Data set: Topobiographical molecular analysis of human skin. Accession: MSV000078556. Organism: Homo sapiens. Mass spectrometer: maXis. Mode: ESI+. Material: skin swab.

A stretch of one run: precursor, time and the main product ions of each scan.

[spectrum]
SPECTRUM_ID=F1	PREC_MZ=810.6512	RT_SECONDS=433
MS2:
221.113  354 / 294.194  384 / 328.199  354 / 365.139  507 / 439.128  338 /
477.394  399 / 511.762  369 / 806.621  768 / 807.610  999 / 807.631  538

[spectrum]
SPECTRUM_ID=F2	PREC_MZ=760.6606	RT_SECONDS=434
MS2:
133.085  195 / 177.111  154 / 221.141  164 / 265.166  124 / 285.277  108 /
309.196  120 / 329.304  175 / 743.553  999 / 744.557  439 / 745.551  199

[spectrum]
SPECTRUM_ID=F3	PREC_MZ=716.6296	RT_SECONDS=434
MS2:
133.085  255 / 173.150  196 / 221.138  169 / 265.164  200 / 285.282  214 /
309.189  179 / 353.217  121 / 699.524  999 / 700.527  837 / 701.522  158

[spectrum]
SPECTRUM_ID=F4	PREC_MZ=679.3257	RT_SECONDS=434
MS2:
337.106  551 / 338.106  118 / 365.135  999 / 366.141  315 / 677.483  137

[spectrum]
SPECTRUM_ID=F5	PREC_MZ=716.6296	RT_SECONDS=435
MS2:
133.087  284 / 173.154  159 / 177.112  331 / 221.137  177 / 286.281  141 /
329.307  295 / 503.306  154 / 699.524  999 / 700.526  553 / 701.532  175

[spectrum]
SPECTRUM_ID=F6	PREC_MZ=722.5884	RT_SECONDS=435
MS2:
105.037  267 / 243.116  257 / 327.756  247 / 375.247  247 / 680.145  247 /
701.544  237 / 702.550  356 / 718.566  841 / 719.560  999 / 720.567  267

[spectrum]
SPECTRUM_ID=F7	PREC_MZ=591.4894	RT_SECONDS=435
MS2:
123.113  56 / 149.060  56 / 163.120  59 / 187.140  61 / 229.161  79 /
249.026  61 / 365.137  90 / 411.362  999 / 412.367  249 / 429.377  176

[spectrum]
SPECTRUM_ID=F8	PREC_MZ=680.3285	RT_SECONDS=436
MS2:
337.106  355 / 338.113  64 / 365.134  727 / 366.141  132 / 677.482  999 /
678.486  343

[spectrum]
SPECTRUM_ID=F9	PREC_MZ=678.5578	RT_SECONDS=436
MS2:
337.105  525 / 338.108  126 / 365.135  999 / 366.139  250 / 367.147  44

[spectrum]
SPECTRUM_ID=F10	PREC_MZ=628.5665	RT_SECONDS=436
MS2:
133.084  248 / 177.114  166 / 221.138  128 / 265.164  106 / 285.275  219 /
397.249  102 / 415.255  314 / 611.472  999 / 612.471  487 / 613.481  126

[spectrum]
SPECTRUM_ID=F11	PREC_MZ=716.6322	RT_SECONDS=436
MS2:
133.089  500 / 173.157  476 / 185.134  464 / 268.197  309 / 289.238  500 /
298.727  321 / 423.148  321 / 572.063  357 / 699.530  999 / 700.516  392

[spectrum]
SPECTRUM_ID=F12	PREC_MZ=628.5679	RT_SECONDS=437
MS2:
133.085  189 / 177.111  174 / 221.137  96 / 265.167  67 / 285.279  232 /
329.305  125 / 415.253  109 / 611.473  999 / 612.475  409 / 613.476  96

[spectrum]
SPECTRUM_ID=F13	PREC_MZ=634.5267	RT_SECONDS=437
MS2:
125.095  812 / 134.088  718 / 157.110  812 / 226.796  780 / 258.067  780 /
333.243  718 / 461.290  812 / 614.485  999 / 631.510  843 / 632.509  843

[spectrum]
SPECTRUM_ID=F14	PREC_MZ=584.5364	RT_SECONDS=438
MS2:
89.063  93 / 285.277  271 / 309.177  103 / 327.197  158 / 329.301  119 /
371.227  171 / 523.447  113 / 567.448  999 / 568.446  454 / 569.453  264

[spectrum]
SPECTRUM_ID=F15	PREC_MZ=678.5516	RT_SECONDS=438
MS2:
337.104  526 / 338.113  100 / 339.100  48 / 365.135  999 / 366.138  227

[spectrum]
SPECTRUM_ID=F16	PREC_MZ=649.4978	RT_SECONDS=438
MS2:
337.105  999 / 338.105  222

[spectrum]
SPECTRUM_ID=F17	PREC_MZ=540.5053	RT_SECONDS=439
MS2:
133.088  171 / 177.109  107 / 197.225  80 / 221.137  117 / 241.253  80 /
285.282  215 / 327.202  154 / 329.307  134 / 523.419  999 / 524.426  410

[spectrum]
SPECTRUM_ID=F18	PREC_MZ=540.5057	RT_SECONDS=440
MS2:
117.090  54 / 133.087  131 / 177.112  127 / 221.138  100 / 285.279  121 /
327.200  200 / 329.304  153 / 523.421  999 / 524.423  375 / 525.428  57

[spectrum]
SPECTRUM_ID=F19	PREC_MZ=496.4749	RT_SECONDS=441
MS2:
133.085  150 / 177.111  112 / 241.255  56 / 283.175  313 / 285.279  147 /
286.283  54 / 329.304  66 / 479.395  999 / 480.396  368 / 481.401  102

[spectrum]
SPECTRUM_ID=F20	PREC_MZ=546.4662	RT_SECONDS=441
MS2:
141.108  500 / 177.057  399 / 199.086  399 / 213.081  459 / 233.077  859 /
337.110  999 / 344.205  440 / 358.173  479 / 432.727  659 / 543.452  419

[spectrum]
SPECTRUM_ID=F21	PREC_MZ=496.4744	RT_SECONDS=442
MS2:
133.086  139 / 177.110  193 / 221.136  75 / 283.175  206 / 284.179  52 /
285.279  88 / 329.304  67 / 479.394  999 / 480.396  231 / 481.399  53

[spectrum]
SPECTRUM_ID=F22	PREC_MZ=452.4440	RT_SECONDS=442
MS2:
133.085  161 / 177.112  98 / 195.121  55 / 221.137  74 / 239.148  405 /
285.280  99 / 413.378  67 / 435.367  999 / 436.373  248 / 437.373  96

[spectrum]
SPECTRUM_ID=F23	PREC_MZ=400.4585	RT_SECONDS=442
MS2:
124.004  54 / 153.168  59 / 193.189  54 / 285.066  49 / 364.390  138 /
365.380  74 / 382.403  999 / 383.408  492 / 384.408  96 / 398.335  59

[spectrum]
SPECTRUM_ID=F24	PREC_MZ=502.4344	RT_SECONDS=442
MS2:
133.089  999 / 171.095  846 / 177.134  999 / 261.104  769 / 265.138  960 /
313.275  807 / 315.191  922 / 350.884  846 / 388.174  846 / 471.816  922

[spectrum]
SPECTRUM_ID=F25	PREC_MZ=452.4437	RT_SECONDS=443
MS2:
133.085  308 / 141.112  48 / 177.112  165 / 239.147  414 / 285.277  147 /
329.302  69 / 391.342  50 / 435.368  999 / 436.371  352 / 437.380  63

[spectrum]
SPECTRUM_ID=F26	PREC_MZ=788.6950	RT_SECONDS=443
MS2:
115.111  660 / 173.153  757 / 231.196  999 / 232.200  206 / 289.239  303 /
290.244  242 / 521.410  212 / 561.947  200 / 771.581  551 / 773.576  200

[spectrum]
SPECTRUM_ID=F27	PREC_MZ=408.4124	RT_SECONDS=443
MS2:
133.086  255 / 151.099  59 / 177.111  82 / 195.122  397 / 196.128  78 /
285.279  129 / 347.313  59 / 391.342  999 / 392.343  296 / 393.351  74

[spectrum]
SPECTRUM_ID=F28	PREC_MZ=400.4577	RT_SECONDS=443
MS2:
97.100  87 / 191.139  71 / 229.171  71 / 233.067  71 / 256.845  87 /
340.383  71 / 353.391  71 / 382.405  999 / 383.407  382 / 384.417  116

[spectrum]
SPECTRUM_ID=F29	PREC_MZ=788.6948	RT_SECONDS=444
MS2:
115.112  224 / 117.090  131 / 173.153  999 / 174.156  155 / 231.196  648 /
232.198  139 / 289.239  374 / 347.280  110 / 771.581  379 / 772.580  185

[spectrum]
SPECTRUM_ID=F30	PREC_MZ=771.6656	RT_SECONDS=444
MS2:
115.111  344 / 117.090  128 / 173.154  999 / 174.157  152 / 175.131  113 /
231.196  571 / 232.200  96 / 233.173  86 / 289.239  217 / 347.281  74

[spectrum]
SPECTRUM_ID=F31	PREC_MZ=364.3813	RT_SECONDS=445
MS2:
105.033  115 / 127.147  120 / 133.086  466 / 151.096  999 / 152.105  345 /
243.096  131 / 244.097  110 / 285.264  110 / 347.315  439 / 348.311  246

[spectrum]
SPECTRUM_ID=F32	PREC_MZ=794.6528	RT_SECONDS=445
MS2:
115.114  517 / 233.203  731 / 417.251  535 / 505.335  838 / 715.824  517 /
717.519  624 / 790.616  999 / 791.632  696 / 792.644  714

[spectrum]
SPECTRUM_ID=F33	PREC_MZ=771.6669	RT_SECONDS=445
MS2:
115.111  368 / 117.091  135 / 173.153  999 / 174.154  124 / 175.133  138 /
231.195  513 / 232.197  164 / 233.172  127 / 289.236  193 / 291.219  93

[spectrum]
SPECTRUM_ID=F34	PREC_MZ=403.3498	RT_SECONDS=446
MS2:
115.109  130 / 171.138  999 / 172.139  137 / 174.156  80 / 181.085  87 /
231.198  83 / 382.401  160 / 383.399  80 / 400.415  143 / 401.420  416

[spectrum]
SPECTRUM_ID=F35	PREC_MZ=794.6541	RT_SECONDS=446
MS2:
273.173  371 / 505.338  342 / 790.610  913 / 791.614  999

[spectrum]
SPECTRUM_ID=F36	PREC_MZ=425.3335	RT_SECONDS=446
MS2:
121.107  999 / 203.076  581 / 327.281  488 / 342.676  581 / 365.202  581 /
369.317  558 / 379.306  604 / 387.270  535 / 387.313  488 / 389.299  488

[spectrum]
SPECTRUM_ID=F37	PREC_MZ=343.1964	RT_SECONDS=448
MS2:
105.033  253 / 142.999  51 / 163.075  999 / 164.078  101 / 199.134  53 /
240.220  51 / 250.997  53 / 301.134  42 / 309.198  42 / 329.237  44

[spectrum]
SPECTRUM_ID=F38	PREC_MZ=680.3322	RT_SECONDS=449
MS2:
337.106  444 / 338.108  174 / 365.136  999 / 366.142  205

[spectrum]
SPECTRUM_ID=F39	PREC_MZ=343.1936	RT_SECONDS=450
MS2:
105.033  421 / 111.118  74 / 115.967  65 / 123.047  87 / 163.075  999 /
164.074  130 / 281.896  68 / 291.197  65 / 296.302  68 / 327.199  68

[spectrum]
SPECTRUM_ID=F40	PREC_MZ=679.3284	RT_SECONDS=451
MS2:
337.105  559 / 338.107  70 / 365.136  999 / 366.140  220

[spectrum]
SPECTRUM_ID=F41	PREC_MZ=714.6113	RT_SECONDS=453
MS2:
214.159  108 / 231.199  104 / 233.170  104 / 283.262  999 / 284.262  241 /
337.119  128 / 386.159  108 / 411.871  96 / 697.510  193 / 699.518  124

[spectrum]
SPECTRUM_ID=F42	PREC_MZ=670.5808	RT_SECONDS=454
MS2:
149.059  69 / 283.264  999 / 284.265  259 / 285.266  146 / 337.105  105 /
343.152  87 / 365.139  77 / 398.271  77 / 653.481  159 / 668.967  72

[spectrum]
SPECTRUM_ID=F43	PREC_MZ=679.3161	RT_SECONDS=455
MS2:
337.107  394 / 338.107  125 / 339.111  73 / 365.137  999 / 366.139  250 /
367.141  63 / 676.471  62

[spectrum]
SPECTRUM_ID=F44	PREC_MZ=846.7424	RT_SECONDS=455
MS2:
173.154  999 / 231.193  815 / 263.126  368 / 407.301  342 / 535.220  408 /
807.996  591 / 829.333  342 / 843.605  671 / 844.094  591 / 844.578  578

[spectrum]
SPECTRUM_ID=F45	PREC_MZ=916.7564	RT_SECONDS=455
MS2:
229.916  221 / 247.931  174 / 256.961  192 / 268.924  209 / 309.277  999 /
310.286  290 / 321.922  180 / 565.965  413 / 677.980  296 / 789.993  349

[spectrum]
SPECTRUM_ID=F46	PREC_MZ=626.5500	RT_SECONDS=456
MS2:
133.084  119 / 209.052  75 / 283.052  94 / 283.262  999 / 284.267  371 /
327.289  75 / 545.392  165 / 584.851  78 / 609.455  493 / 610.459  175

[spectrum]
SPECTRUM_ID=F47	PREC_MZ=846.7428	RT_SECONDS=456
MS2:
115.111  246 / 173.154  999 / 175.132  213 / 231.195  775 / 232.200  262 /
347.272  273 / 407.321  186 / 829.620  399 / 830.637  202 / 844.589  207

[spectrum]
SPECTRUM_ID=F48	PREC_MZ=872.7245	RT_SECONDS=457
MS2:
177.107  218 / 211.107  133 / 245.101  133 / 309.280  999 / 310.238  149 /
310.284  191 / 483.378  138 / 855.606  255 / 856.584  138 / 857.598  186

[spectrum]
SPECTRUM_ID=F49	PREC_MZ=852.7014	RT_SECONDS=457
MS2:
194.077  377 / 223.209  409 / 316.895  426 / 582.468  409 / 848.649  868 /
849.654  999 / 850.517  409 / 850.644  507 / 850.746  573 / 851.192  459

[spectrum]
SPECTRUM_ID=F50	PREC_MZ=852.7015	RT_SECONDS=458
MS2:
115.112  282 / 173.150  331 / 232.200  214 / 233.202  270 / 337.106  288 /
563.369  270 / 621.426  239 / 848.657  999 / 849.653  509 / 850.668  282

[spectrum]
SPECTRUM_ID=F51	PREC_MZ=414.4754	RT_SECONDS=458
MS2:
117.090  387 / 175.132  193 / 233.173  235 / 239.152  133 / 273.166  143 /
366.400  299 / 378.406  373 / 396.419  999 / 397.420  460 / 398.432  138

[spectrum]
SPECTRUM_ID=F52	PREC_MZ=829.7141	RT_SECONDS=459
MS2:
115.112  268 / 117.090  68 / 159.136  61 / 173.153  999 / 174.157  114 /
175.134  59 / 231.195  565 / 232.199  114 / 289.236  189 / 347.277  87

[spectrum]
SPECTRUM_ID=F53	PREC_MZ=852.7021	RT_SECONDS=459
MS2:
173.151  306 / 679.472  220 / 848.656  999 / 849.660  562

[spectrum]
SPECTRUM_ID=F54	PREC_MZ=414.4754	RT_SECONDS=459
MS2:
111.113  65 / 115.112  49 / 117.091  74 / 175.130  82 / 233.177  96 /
352.391  57 / 366.408  49 / 378.411  91 / 396.419  999 / 397.420  336

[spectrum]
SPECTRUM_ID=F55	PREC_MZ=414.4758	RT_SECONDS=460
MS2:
115.075  52 / 117.091  294 / 175.133  139 / 233.175  60 / 352.390  43 /
378.407  79 / 396.419  999 / 397.423  306 / 398.421  44

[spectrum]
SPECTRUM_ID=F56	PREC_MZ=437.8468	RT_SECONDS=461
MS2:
173.153  446 / 214.153  415 / 227.194  430 / 272.702  446 / 289.233  553 /
302.218  400 / 426.316  415 / 427.317  415 / 434.793  630 / 435.284  999

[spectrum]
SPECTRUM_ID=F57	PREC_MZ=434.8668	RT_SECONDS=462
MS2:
115.110  237 / 173.152  999 / 214.156  429 / 231.191  187 / 243.178  242 /
272.701  197 / 424.340  212 / 426.306  691 / 426.811  212 / 429.282  177

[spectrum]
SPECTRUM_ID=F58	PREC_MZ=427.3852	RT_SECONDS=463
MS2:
122.105  799 / 127.145  759 / 135.085  799 / 175.129  799 / 202.170  759 /
232.203  959 / 234.170  759 / 405.237  799 / 421.306  879 / 425.285  999

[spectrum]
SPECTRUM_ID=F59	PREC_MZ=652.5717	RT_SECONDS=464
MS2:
309.280  122 / 337.104  999 / 338.107  182 / 339.108  61 / 635.468  43

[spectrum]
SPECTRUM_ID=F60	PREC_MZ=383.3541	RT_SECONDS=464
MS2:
159.015  585 / 159.035  585 / 221.226  561 / 235.044  512 / 240.066  658 /
277.895  536 / 286.061  536 / 338.340  999 / 381.118  877 / 381.330  536
